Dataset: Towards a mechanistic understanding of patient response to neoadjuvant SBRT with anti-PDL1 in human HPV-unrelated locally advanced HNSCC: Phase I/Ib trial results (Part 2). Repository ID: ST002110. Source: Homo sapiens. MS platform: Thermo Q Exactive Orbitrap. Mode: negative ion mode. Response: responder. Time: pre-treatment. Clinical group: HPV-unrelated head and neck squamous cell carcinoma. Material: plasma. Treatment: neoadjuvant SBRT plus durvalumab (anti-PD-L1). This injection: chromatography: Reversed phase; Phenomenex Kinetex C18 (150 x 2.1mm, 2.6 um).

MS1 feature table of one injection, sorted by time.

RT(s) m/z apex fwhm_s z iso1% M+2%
221 305.127 3.1e4 4 - - -
221 201.060 2.7e4 3 - - -
222 238.073 3.5e4 2 - - -
222 152.009 3.2e4 2 - - -
222 254.116 3.1e4 5 - - -
222 124.026 3.0e4 3 - - -
222 256.058 2.6e4 4 - - -
222 613.559 6.6e4 3 - - -
222 266.116 6.4e4 48 - - -
222 329.269 2.0e5 2 1 17 -
222 379.252 1.4e5 4 - - -
222 567.536 1.1e5 2 - - -
222 173.029 3.7e4 8 - - -
222 179.020 3.4e4 3 - - -
223 114.008 1.2e5 3 - - -
223 166.061 2.5e4 4 - - -
223 226.060 2.4e4 1 - - -
224 533.406 3.3e4 6 - - -
224 231.937 2.7e4 4 - - -
225 794.547 3.4e4 2 - - -
225 118.931 5.8e4 3 - - -
225 820.562 2.2e4 2 - - -
226 351.203 7.9e4 2 - - -
226 636.261 5.2e4 2 - - -
226 405.268 2.9e4 2 - - -
226 748.527 2.2e4 2 - - -
226 134.046 1.7e5 2 - - -
226 88.003 1.5e5 3 - - -
226 519.390 1.4e5 3 1 36 -
226 632.318 1.1e5 2 - - -
226 850.560 9.8e4 3 1 57 16
226 104.952 7.8e4 1 - - -
226 92.927 7.7e4 2 - - -
226 854.591 6.0e4 3 1 56 -
226 719.535 4.5e4 3 - - -
226 504.308 4.3e4 3 - - -
226 94.924 4.2e4 2 - - -
226 478.294 3.9e4 2 - - -
226 173.956 3.8e4 5 - - -
226 538.315 3.6e4 3 - - -
226 130.956 2.7e4 3 - - -
226 733.550 2.6e4 2 - - -
226 826.559 2.5e4 2 - - -
226 778.560 2.5e4 2 - - -
226 365.218 2.2e4 3 - - -
226 387.115 2.1e4 2 - - -
226 824.544 2.1e4 2 - - -
226 219.087 1.9e4 2 - - -
226 122.974 1.9e4 3 - - -
226 173.081 2.0e5 3 - - -
226 208.934 1.9e5 1 - - -
226 343.995 1.8e5 5 1 12 -
226 818.592 1.4e5 2 1 53 -
226 154.946 1.4e5 5 - - -
226 132.867 1.3e5 2 - - -
226 115.002 1.3e5 2 - - -
226 142.974 1.1e5 1 - - -
226 156.990 1.1e5 1 - - -
226 844.607 1.0e5 2 1 52 29
226 128.958 9.7e4 1 - - -
226 857.675 9.5e4 2 1 52 -
226 885.550 8.0e4 2 1 51 -
226 134.864 8.0e4 2 - - -
226 286.912 7.7e4 1 - - -
226 745.551 7.3e4 3 1 46 23
226 232.924 6.9e4 2 - - -
226 234.975 6.1e4 1 - - -
226 101.932 6.0e4 1 - - -
226 135.970 6.0e4 2 - - -
226 855.660 5.8e4 2 1 36 -
226 775.597 5.8e4 2 1 41 -
226 646.334 5.5e4 1 - - -
226 156.942 5.5e4 5 - - -
226 864.575 5.4e4 3 1 50 -
226 759.566 5.2e4 3 - - -
226 275.054 4.9e4 4 - - -
226 130.943 4.8e4 1 - - -
226 184.915 4.8e4 2 - - -
226 871.690 4.6e4 2 1 47 -
226 588.330 4.5e4 3 1 40 -
226 829.644 4.1e4 2 - - -
226 540.331 3.9e4 5 - - -
226 136.862 3.8e4 2 - - -
226 788.545 3.6e4 4 - - -
226 174.886 3.5e4 3 - - -
226 810.529 3.5e4 2 - - -
226 843.659 3.4e4 2 - - -
226 145.922 3.3e4 1 - - -
226 476.278 3.1e4 2 - - -
226 526.351 2.8e4 2 - - -
226 789.613 2.7e4 2 - - -
226 831.656 2.6e4 2 - - -
226 602.346 2.4e4 2 - - -
226 722.514 2.1e4 2 - - -
226 138.018 2.0e4 10 - - -
226 838.559 1.8e4 2 - - -
226 279.233 1.6e4 6 - - -
227 192.911 1.5e5 1 - - -
227 158.911 1.4e5 2 - - -
227 210.930 1.4e5 1 - - -
227 159.938 1.3e5 2 - - -
227 160.910 1.3e5 2 - - -
227 160.934 1.3e5 1 - - -
227 100.003 1.3e5 2 - - -
227 288.778 1.2e5 2 - - -
227 482.254 9.0e4 3 2 63 -
227 187.009 8.5e4 2 - - -
227 201.025 8.1e4 2 - - -
227 201.112 7.1e4 3 - - -
227 234.920 6.8e4 3 - - -
227 172.993 6.2e4 2 - - -
227 142.980 5.1e4 2 - - -
227 198.839 4.8e4 1 - - -
227 211.921 4.7e4 4 - - -
227 248.973 4.4e4 2 - - -
227 856.605 4.0e4 3 - - -
227 290.776 3.7e4 3 - - -
227 554.346 3.1e4 3 - - -
227 861.549 2.9e4 4 - - -
227 221.081 2.9e4 3 - - -
227 161.912 2.8e4 2 - - -
227 229.108 2.7e4 6 - - -
227 869.675 2.7e4 2 - - -
227 552.367 2.7e4 2 - - -
227 288.998 2.6e4 3 - - -
227 215.092 2.6e4 5 - - -
227 868.606 2.6e4 2 - - -
227 164.926 2.6e4 2 - - -
227 89.940 2.4e4 3 - - -
227 199.170 2.1e4 13 - - -
227 125.899 1.6e5 3 - - -
227 295.807 1.3e5 2 - - -
227 253.809 1.2e5 3 - - -
227 277.874 1.1e5 1 - - -
227 174.953 1.0e5 4 - - -
227 241.144 9.9e4 3 - - -
227 132.899 9.2e4 2 - - -
227 165.018 9.1e4 3 - - -
227 352.856 7.5e4 1 - - -
227 354.852 6.9e4 1 - - -
227 127.896 6.7e4 3 - - -
227 171.946 5.5e4 2 - - -
227 281.249 5.3e4 7 - - -
227 299.802 4.4e4 3 - - -
227 315.181 3.6e4 2 - - -
227 352.997 3.0e4 4 - - -
227 151.039 2.1e4 9 - - -
227 257.139 2.0e4 5 - - -
227 199.097 1.8e4 8 - - -
228 242.176 1.7e5 2 - - -
228 171.102 1.2e5 4 - - -
228 243.160 1.0e5 2 - - -
228 73.028 9.3e4 8 - - -
228 180.940 8.0e4 2 - - -
228 240.160 6.9e4 3 - - -
228 221.121 6.6e4 11 - - -
228 131.070 6.3e4 5 - - -
228 231.123 6.2e4 11 - - -
228 229.144 6.0e4 2 - - -
228 185.117 5.6e4 4 - - -
228 215.128 5.2e4 4 - - -
228 292.900 3.7e4 4 - - -
228 130.086 3.6e4 6 - - -
228 227.201 3.2e4 9 - - -
228 131.016 3.2e4 5 - - -
228 259.155 3.1e4 5 - - -
228 147.945 2.9e4 3 - - -
228 257.176 2.8e4 4 - - -
228 146.960 2.6e4 3 - - -
228 88.039 2.6e4 6 - - -
228 227.128 2.5e4 3 - - -
228 243.123 2.2e4 4 - - -
228 359.171 2.1e4 8 - - -
228 273.171 2.0e4 4 - - -
228 245.139 2.0e4 6 - - -
228 137.071 1.7e4 25 - - -
228 180.077 1.6e4 31 - - -
228 98.974 1.5e4 5 - - -
228 140.034 1.5e4 3 - - -
228 283.191 1.1e5 2 - - -
228 162.078 6.4e4 3 - - -
228 145.086 4.4e4 4 - - -
228 269.176 3.6e4 2 - - -
228 156.996 3.4e4 5 - - -
228 199.133 2.9e4 3 - - -
228 124.965 2.8e4 2 - - -
228 215.165 2.5e4 4 - - -
228 125.054 2.4e4 9 - - -
228 175.097 2.2e4 6 - - -
228 287.186 2.1e4 4 - - -
228 137.082 2.0e4 2 - - -
228 301.202 1.8e4 4 - - -
228 253.217 1.6e4 6 - - -
228 201.957 1.5e4 6 - - -
228 282.207 7.9e4 2 - - -
228 346.993 3.9e4 13 - - -
228 98.954 3.0e4 4 - - -
228 246.939 2.9e4 7 - - -
228 160.976 2.6e4 4 - - -
228 213.149 1.8e4 5 - - -
